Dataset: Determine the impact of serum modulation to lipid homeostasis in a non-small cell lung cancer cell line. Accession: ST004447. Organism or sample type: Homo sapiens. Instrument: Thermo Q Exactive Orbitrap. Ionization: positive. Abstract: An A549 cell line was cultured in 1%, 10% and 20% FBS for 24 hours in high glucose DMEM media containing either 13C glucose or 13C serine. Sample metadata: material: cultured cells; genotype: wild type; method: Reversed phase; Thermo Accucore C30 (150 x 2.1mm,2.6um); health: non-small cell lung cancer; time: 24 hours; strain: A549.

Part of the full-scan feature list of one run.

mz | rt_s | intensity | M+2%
556.172 | 1145 | 1.5e5 | -
752.696 | 1145 | 5.6e5 | -
364.260 | 1145 | 2.2e5 | -
594.160 | 1145 | 1.4e5 | -
844.224 | 1145 | 1.4e5 | -
781.721 | 1146 | 4.4e5 | -
622.649 | 1146 | 3.9e5 | -
558.508 | 1146 | 3.0e5 | -
371.326 | 1146 | 1.4e5 | -
551.550 | 1146 | 1.4e5 | -
462.297 | 1146 | 1.2e5 | -
727.614 | 1146 | 1.1e6 | -
753.699 | 1146 | 9.5e5 | 21
569.544 | 1146 | 2.5e5 | -
742.608 | 1146 | 2.5e5 | -
550.562 | 1146 | 1.9e5 | -
339.289 | 1146 | 1.9e5 | -
548.555 | 1146 | 1.6e5 | -
523.471 | 1146 | 1.4e5 | -
589.613 | 1146 | 1.4e5 | -
583.592 | 1147 | 6.7e5 | -
581.585 | 1147 | 5.9e5 | -
579.579 | 1147 | 5.1e5 | -
575.565 | 1147 | 4.0e5 | -
571.552 | 1147 | 3.8e5 | -
577.573 | 1147 | 3.6e5 | -
826.630 | 1147 | 3.6e5 | 64
879.697 | 1147 | 1.9e5 | -
546.548 | 1147 | 1.7e5 | -
501.382 | 1147 | 1.5e5 | -
285.184 | 1147 | 1.4e5 | -
611.539 | 1148 | 5.6e5 | -
585.599 | 1148 | 5.0e5 | -
573.558 | 1148 | 3.9e5 | -
751.544 | 1148 | 2.4e5 | -
586.541 | 1148 | 1.9e5 | -
567.539 | 1148 | 1.6e5 | -
779.714 | 1148 | 1.0e6 | -
698.255 | 1148 | 7.4e5 | 31
782.567 | 1148 | 5.6e5 | -
587.606 | 1148 | 3.2e5 | -
874.310 | 1148 | 3.1e5 | -
869.663 | 1148 | 2.8e5 | -
891.336 | 1148 | 2.6e5 | -
868.659 | 1148 | 1.8e5 | -
298.285 | 1148 | 1.7e5 | -
743.576 | 1148 | 1.7e5 | -
300.292 | 1148 | 1.7e5 | -
544.542 | 1148 | 1.3e5 | -
786.669 | 1149 | 8.7e5 | -
782.655 | 1149 | 4.7e5 | -
864.646 | 1149 | 4.4e5 | -
564.537 | 1149 | 3.3e5 | -
591.546 | 1149 | 2.7e5 | -
592.550 | 1149 | 2.0e5 | -
871.671 | 1149 | 1.7e5 | -
614.565 | 1149 | 1.6e5 | -
392.292 | 1149 | 1.5e5 | -
588.548 | 1149 | 1.4e5 | -
771.622 | 1149 | 9.0e5 | -
587.534 | 1149 | 8.1e5 | 32
777.548 | 1149 | 6.5e5 | 39
594.557 | 1149 | 3.9e5 | -
796.521 | 1149 | 3.3e5 | -
328.323 | 1149 | 3.0e5 | -
560.525 | 1149 | 1.7e5 | -
322.077 | 1149 | 1.6e5 | -
704.209 | 1149 | 1.2e5 | -
520.435 | 1149 | 1.1e5 | -
595.561 | 1150 | 8.9e5 | -
605.595 | 1150 | 7.5e5 | -
603.588 | 1150 | 7.3e5 | -
615.628 | 1150 | 6.3e5 | -
596.564 | 1150 | 5.8e5 | -
593.554 | 1150 | 4.3e5 | -
602.523 | 1150 | 3.7e5 | -
780.718 | 1150 | 2.8e5 | -
562.532 | 1150 | 2.8e5 | -
780.582 | 1150 | 2.5e5 | -
326.317 | 1150 | 2.4e5 | -
574.572 | 1150 | 2.3e5 | -
608.543 | 1150 | 2.2e5 | -
617.634 | 1150 | 2.2e5 | -
566.545 | 1150 | 2.1e5 | -
322.294 | 1150 | 1.9e5 | -
791.595 | 1150 | 1.8e5 | -
572.565 | 1150 | 1.7e5 | -
830.649 | 1150 | 1.6e5 | -
313.273 | 1150 | 1.6e5 | -
790.512 | 1150 | 1.4e5 | -
613.621 | 1150 | 9.3e5 | -
607.602 | 1150 | 8.9e5 | -
584.524 | 1150 | 5.5e5 | -
342.299 | 1150 | 5.4e5 | -
781.584 | 1150 | 4.6e5 | 61
604.529 | 1150 | 3.2e5 | -
606.537 | 1150 | 3.0e5 | -
618.578 | 1150 | 2.3e5 | -
316.283 | 1150 | 2.3e5 | -
330.330 | 1150 | 2.3e5 | -
670.561 | 1150 | 2.2e5 | -
326.308 | 1150 | 2.2e5 | -
576.578 | 1150 | 2.2e5 | -
616.571 | 1150 | 2.1e5 | -
784.559 | 1150 | 2.1e5 | -
328.315 | 1150 | 2.0e5 | -
790.588 | 1150 | 1.9e5 | -
552.497 | 1150 | 1.8e5 | -
578.585 | 1150 | 1.6e5 | -
881.704 | 1150 | 1.6e5 | -
627.597 | 1151 | 8.6e5 | 66
314.268 | 1151 | 5.1e5 | -
639.637 | 1151 | 4.0e5 | -
635.623 | 1151 | 3.5e5 | -
631.610 | 1151 | 3.2e5 | 101
563.533 | 1151 | 2.8e5 | -
590.554 | 1151 | 2.1e5 | -
324.301 | 1151 | 2.1e5 | -
883.710 | 1151 | 1.5e5 | -
589.479 | 1151 | 1.5e5 | -
549.487 | 1151 | 1.4e5 | -
568.550 | 1151 | 1.4e5 | -
350.326 | 1151 | 1.3e5 | -
778.573 | 1152 | 9.8e5 | -
1368.381 | 1152 | 9.7e5 | -
623.584 | 1152 | 8.3e5 | -
784.661 | 1152 | 6.6e5 | -
621.577 | 1152 | 5.0e5 | -
637.630 | 1152 | 4.6e5 | -
610.539 | 1152 | 2.8e5 | -
630.546 | 1152 | 2.7e5 | -
619.569 | 1152 | 2.5e5 | -
578.513 | 1152 | 2.2e5 | -
643.650 | 1152 | 1.6e5 | -
641.644 | 1152 | 3.2e5 | -
618.506 | 1152 | 3.1e5 | -
632.553 | 1152 | 2.1e5 | -
612.557 | 1152 | 2.1e5 | -
707.571 | 1152 | 1.8e5 | -
663.566 | 1152 | 1.8e5 | -
1133.293 | 1152 | 1.8e5 | -
851.676 | 1152 | 1.4e5 | -
870.666 | 1152 | 1.4e5 | -
626.534 | 1152 | 1.3e5 | -
890.662 | 1153 | 4.0e5 | -
893.672 | 1153 | 3.1e5 | 94
592.490 | 1153 | 1.7e5 | -
832.681 | 1153 | 1.7e5 | -
793.591 | 1153 | 1.6e5 | -
779.646 | 1153 | 4.4e5 | -
628.540 | 1153 | 2.0e5 | -
475.461 | 1153 | 1.4e5 | -
582.545 | 1154 | 3.8e5 | -
818.224 | 1154 | 2.2e5 | -
700.572 | 1154 | 1.9e5 | -
897.685 | 1154 | 2.2e5 | -
454.337 | 1154 | 1.3e5 | -
808.661 | 1154 | 1.2e5 | -
796.585 | 1155 | 6.5e5 | 28
798.630 | 1155 | 6.0e5 | -
1130.292 | 1155 | 2.4e5 | 98
535.501 | 1155 | 1.5e5 | -
712.339 | 1155 | 1.4e5 | -
792.550 | 1156 | 3.8e5 | -
600.518 | 1156 | 2.8e5 | -
417.729 | 1156 | 1.9e5 | -
461.446 | 1156 | 1.3e5 | -
1296.362 | 1156 | 1.1e5 | -
621.592 | 1157 | 9.4e5 | -
774.582 | 1157 | 2.3e5 | -
800.635 | 1157 | 8.5e5 | -
730.624 | 1157 | 7.9e5 | -
801.639 | 1157 | 7.7e5 | -
598.603 | 1157 | 2.5e5 | -
810.667 | 1157 | 2.4e5 | -
782.604 | 1157 | 2.3e5 | -
551.550 | 1157 | 2.3e5 | -
629.551 | 1157 | 2.2e5 | -
741.603 | 1157 | 1.6e5 | -
759.591 | 1158 | 3.5e5 | -
775.586 | 1158 | 2.2e5 | -
601.521 | 1158 | 1.6e5 | -
580.593 | 1158 | 1.6e5 | -
757.585 | 1158 | 8.0e5 | -
566.552 | 1158 | 1.8e5 | -
730.531 | 1158 | 1.4e5 | -
336.310 | 1158 | 1.4e5 | -
751.544 | 1158 | 1.3e5 | -
454.337 | 1158 | 1.3e5 | -
373.097 | 1158 | 1.2e5 | -
836.704 | 1159 | 6.2e5 | -
610.595 | 1159 | 1.3e5 | -
770.626 | 1160 | 9.9e5 | -
824.664 | 1160 | 9.8e5 | -
797.717 | 1160 | 8.8e5 | -
836.612 | 1160 | 8.0e5 | -
839.621 | 1160 | 5.3e5 | 88
843.727 | 1160 | 4.6e5 | -
737.615 | 1160 | 2.4e5 | -
835.680 | 1160 | 2.0e5 | -
741.562 | 1160 | 1.9e5 | -
609.592 | 1160 | 1.9e5 | -
846.635 | 1160 | 1.9e5 | -
849.654 | 1160 | 1.4e5 | -
853.668 | 1160 | 1.4e5 | -
845.734 | 1160 | 5.1e5 | -
784.584 | 1160 | 3.4e5 | -
841.700 | 1160 | 2.6e5 | -
734.606 | 1161 | 5.6e5 | -
831.667 | 1161 | 4.4e5 | -
847.741 | 1161 | 3.8e5 | -
837.686 | 1161 | 3.4e5 | -
840.697 | 1161 | 2.4e5 | -
840.718 | 1161 | 2.2e5 | -
830.664 | 1161 | 2.2e5 | -
823.639 | 1161 | 1.2e6 | 105
825.738 | 1161 | 8.0e5 | 20
815.616 | 1161 | 7.9e5 | -
837.616 | 1161 | 4.7e5 | -
842.724 | 1161 | 2.9e5 | -
639.565 | 1161 | 1.5e5 | -
827.654 | 1162 | 1.1e6 | 54
837.708 | 1162 | 7.8e5 | -
843.630 | 1162 | 1.8e5 | -
744.631 | 1162 | 1.7e5 | -
787.635 | 1162 | 1.6e5 | -
720.554 | 1162 | 8.1e5 | 16
839.693 | 1162 | 3.5e5 | -
848.649 | 1162 | 2.1e5 | -
787.592 | 1162 | 1.6e5 | -
851.659 | 1162 | 1.5e5 | -
829.580 | 1163 | 1.9e5 | -
742.623 | 1163 | 1.4e5 | -
775.595 | 1164 | 5.3e5 | -
849.748 | 1164 | 2.8e5 | -
829.726 | 1164 | 2.2e5 | -
823.708 | 1164 | 1.7e5 | -
1070.327 | 1164 | 1.3e5 | -
759.636 | 1164 | 9.7e5 | -
824.735 | 1164 | 5.7e5 | -
839.714 | 1164 | 4.1e5 | -
784.621 | 1164 | 3.7e5 | -
804.589 | 1164 | 3.1e5 | -
755.599 | 1165 | 8.2e5 | -
841.721 | 1165 | 3.9e5 | -
777.601 | 1165 | 3.4e5 | -
826.571 | 1165 | 2.7e5 | -
825.714 | 1165 | 2.4e5 | 107
866.654 | 1165 | 1.7e5 | -
831.733 | 1165 | 1.6e5 | -
684.577 | 1165 | 1.6e5 | -
870.666 | 1165 | 1.4e5 | -
777.233 | 1165 | 1.3e5 | -
617.590 | 1165 | 1.2e5 | -
388.393 | 1165 | 1.1e5 | -
815.682 | 1165 | 1.0e6 | 62
754.596 | 1165 | 1.0e6 | -
771.560 | 1165 | 4.7e5 | -
771.653 | 1165 | 3.2e5 | 94
608.560 | 1165 | 3.1e5 | -
846.738 | 1165 | 2.3e5 | -
429.088 | 1165 | 1.9e5 | -
773.568 | 1165 | 1.7e5 | -
698.359 | 1165 | 1.4e5 | -
620.599 | 1165 | 1.4e5 | -
552.273 | 1165 | 1.3e5 | -
454.337 | 1165 | 1.3e5 | -
848.628 | 1165 | 1.3e5 | -
839.232 | 1165 | 1.2e5 | -
461.446 | 1165 | 1.2e5 | -
778.575 | 1166 | 9.0e5 | -
767.639 | 1166 | 6.4e5 | 47
833.650 | 1166 | 4.2e5 | 37
777.674 | 1166 | 2.2e5 | -
610.566 | 1166 | 1.6e5 | -
619.596 | 1166 | 1.6e5 | -
704.211 | 1166 | 1.4e5 | -
784.526 | 1166 | 1.3e5 | -
503.107 | 1166 | 1.2e5 | -
703.628 | 1166 | 1.2e5 | -
775.668 | 1167 | 2.6e5 | -
770.649 | 1167 | 2.5e5 | -
356.069 | 1167 | 1.7e5 | -
622.606 | 1167 | 1.5e5 | -
766.636 | 1167 | 5.4e5 | -
781.584 | 1167 | 3.1e5 | -
733.552 | 1167 | 1.6e5 | -
630.331 | 1167 | 1.5e5 | -
757.585 | 1168 | 8.1e5 | 47
790.534 | 1168 | 3.3e5 | -
785.608 | 1168 | 1.7e5 | -
772.565 | 1168 | 1.7e5 | -
700.572 | 1168 | 1.4e5 | -
842.653 | 1168 | 3.7e5 | -
847.670 | 1169 | 4.4e5 | -
822.600 | 1169 | 3.3e5 | -
565.539 | 1169 | 1.6e5 | -
861.717 | 1169 | 1.4e5 | -
853.667 | 1169 | 1.3e5 | -
972.249 | 1169 | 1.3e5 | -
843.657 | 1169 | 5.7e5 | 95
977.314 | 1169 | 3.1e5 | -
776.557 | 1169 | 3.0e5 | -
857.705 | 1169 | 2.0e5 | -
960.286 | 1169 | 1.6e5 | -
738.541 | 1169 | 1.5e5 | -
982.275 | 1169 | 1.2e5 | -
1189.373 | 1170 | 1.5e5 | -
612.164 | 1170 | 1.2e5 | -
848.651 | 1170 | 1.2e5 | -
787.660 | 1171 | 2.1e5 | -
859.711 | 1171 | 1.6e5 | -
336.311 | 1171 | 1.4e5 | -
733.557 | 1171 | 1.2e5 | -
342.107 | 1171 | 1.2e5 | -
840.647 | 1171 | 8.0e5 | -
519.489 | 1171 | 1.8e5 | -
796.586 | 1172 | 5.5e5 | 22
767.579 | 1172 | 1.3e5 | -
764.607 | 1172 | 2.7e5 | -
642.546 | 1172 | 2.7e5 | -
388.284 | 1172 | 1.6e5 | -
572.524 | 1172 | 1.2e5 | -
645.556 | 1172 | 1.1e5 | -
749.655 | 1173 | 1.3e5 | -
738.735 | 1173 | 1.2e5 | -
786.637 | 1173 | 1.7e5 | -
598.540 | 1173 | 1.5e5 | -
601.550 | 1173 | 1.4e5 | -
385.273 | 1173 | 1.3e5 | -
613.591 | 1173 | 1.2e5 | -
611.583 | 1173 | 1.2e5 | -
1204.312 | 1174 | 2.1e5 | 96
737.617 | 1174 | 1.9e5 | -
769.622 | 1174 | 1.5e5 | -
627.566 | 1175 | 1.8e5 | -
776.617 | 1175 | 1.5e5 | -
768.621 | 1175 | 1.5e5 | -
1194.066 | 1175 | 1.3e5 | -
780.213 | 1175 | 1.1e5 | -
332.321 | 1175 | 9.1e5 | -
316.289 | 1175 | 7.2e5 | -
624.501 | 1175 | 4.6e5 | -
602.566 | 1175 | 2.6e5 | -
631.602 | 1175 | 1.4e5 | -
853.692 | 1175 | 1.2e5 | -
682.487 | 1175 | 1.1e5 | -
1207.312 | 1176 | 1.8e5 | -
607.521 | 1176 | 1.3e5 | -
719.544 | 1176 | 1.2e5 | -
685.436 | 1176 | 1.2e5 | -
772.275 | 1176 | 4.7e5 | 49
855.698 | 1177 | 1.5e5 | -
892.244 | 1177 | 1.2e5 | -
360.324 | 1178 | 1.8e5 | -
868.670 | 1178 | 1.4e5 | -
715.592 | 1178 | 1.1e5 | -
780.592 | 1179 | 6.2e5 | 22
783.602 | 1179 | 2.7e5 | 42
866.663 | 1180 | 3.1e5 | -
869.674 | 1181 | 1.8e5 | 81
873.687 | 1181 | 1.2e5 | -
505.423 | 1181 | 1.2e5 | -
587.549 | 1182 | 5.8e5 | -
757.586 | 1182 | 5.4e5 | 39
310.311 | 1182 | 1.5e5 | -
653.593 | 1182 | 1.8e5 | -
867.667 | 1182 | 1.7e5 | -
610.626 | 1182 | 1.3e5 | -
483.441 | 1182 | 1.1e5 | -
659.612 | 1183 | 6.3e5 | -
661.619 | 1183 | 5.2e5 | 36
652.527 | 1183 | 2.5e5 | -
642.586 | 1183 | 2.2e5 | 76
630.546 | 1183 | 1.7e5 | -
388.284 | 1183 | 1.4e5 | -
638.573 | 1183 | 1.2e5 | -
657.606 | 1183 | 5.5e5 | -
647.572 | 1183 | 4.7e5 | 20
664.568 | 1183 | 3.4e5 | 78
655.599 | 1183 | 3.2e5 | -
662.560 | 1183 | 2.9e5 | -
640.578 | 1183 | 1.8e5 | -
283.070 | 1185 | 1.6e5 | -
364.284 | 1186 | 2.5e5 | -
694.707 | 1186 | 2.4e5 | -
623.501 | 1186 | 2.2e5 | -
621.556 | 1186 | 1.3e5 | -
618.546 | 1186 | 3.6e5 | -
361.274 | 1186 | 2.8e5 | -
819.688 | 1187 | 1.3e5 | -
644.562 | 1188 | 2.1e5 | -
828.648 | 1188 | 3.1e5 | -
821.695 | 1188 | 1.2e5 | -
480.514 | 1189 | 3.8e5 | -
798.602 | 1189 | 2.1e5 | -
342.108 | 1189 | 1.1e5 | -
549.536 | 1189 | 5.8e5 | -
506.530 | 1189 | 5.5e5 | -
756.591 | 1189 | 2.7e5 | -
